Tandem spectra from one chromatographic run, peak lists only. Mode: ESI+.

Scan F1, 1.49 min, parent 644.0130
341.184 20
405.162 19
406.178 17
457.200 43
475.499 17
488.194 18
489.704 18
518.131 22
559.018 19
569.245 20
573.767 21
587.220 19
627.313 24
644.011 100

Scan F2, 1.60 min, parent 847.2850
86.096 8
229.155 100
230.159 21
231.169 31
282.107 6
342.169 6
426.167 7
582.533 6
604.236 7
622.033 12
625.615 6
696.117 8
749.297 8
750.301 7

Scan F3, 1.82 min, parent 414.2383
84.082 24
86.098 58
127.086 68
130.049 48
143.118 18
147.079 69
155.082 100
171.114 20
187.108 22
229.106 19
231.167 19
240.174 16
244.171 17
260.162 30

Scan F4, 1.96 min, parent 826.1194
146.059 4
188.071 35
189.073 6
205.099 6
622.028 100
623.031 15

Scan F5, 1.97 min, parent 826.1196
188.070 35
189.072 4
205.098 12
206.098 4
622.030 100
623.029 20
624.028 4

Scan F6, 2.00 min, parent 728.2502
130.050 46
147.077 100
148.068 17
217.063 23
254.124 18
262.100 36
475.195 20
521.156 16
522.165 17
630.269 17
670.229 17
671.242 24
679.267 36
698.742 16

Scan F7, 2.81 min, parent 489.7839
86.095 27
116.070 17
173.128 47
201.123 14
226.119 41
229.154 100
230.160 15
245.129 8
326.208 59
327.212 11
340.161 47
341.166 15
425.249 8
453.249 19

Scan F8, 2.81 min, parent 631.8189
183.149 8
213.087 7
230.114 100
231.117 12
233.129 9
245.129 5
261.124 12
337.221 13
341.152 6
343.167 7
365.219 15
371.160 12
376.188 7
609.339 10

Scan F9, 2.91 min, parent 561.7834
120.082 12
136.076 98
217.134 55
230.115 23
235.144 100
236.150 17
245.130 33
263.137 16
264.146 8
430.717 32
431.219 15
438.696 7
512.247 7
519.245 7

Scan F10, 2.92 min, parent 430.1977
86.097 7
261.126 8
270.134 8
310.160 37
310.663 20
316.142 11
330.141 10
365.677 9
380.663 100
381.163 44
381.665 12
407.193 7
407.697 9
430.198 55

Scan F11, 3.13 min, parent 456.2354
86.095 10
120.081 11
136.075 100
137.079 17
197.131 6
217.133 14
235.143 51
236.147 7
245.130 7
263.138 10
285.125 7
394.203 8
405.210 16
439.197 12

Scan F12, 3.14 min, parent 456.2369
86.097 8
130.062 7
136.077 100
137.079 26
147.045 6
219.153 6
229.154 11
230.160 6
235.146 47
236.149 15
283.134 6
292.125 8
383.224 10
405.208 9

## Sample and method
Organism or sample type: Gardnerella vaginalis
Acquired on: maXis
Method: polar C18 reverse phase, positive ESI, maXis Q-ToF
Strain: Gardnerella vaginalis JCP7672
Extract: methanol
Material: bacterial culture
Time: 72 h anaerobic incubation
Medium: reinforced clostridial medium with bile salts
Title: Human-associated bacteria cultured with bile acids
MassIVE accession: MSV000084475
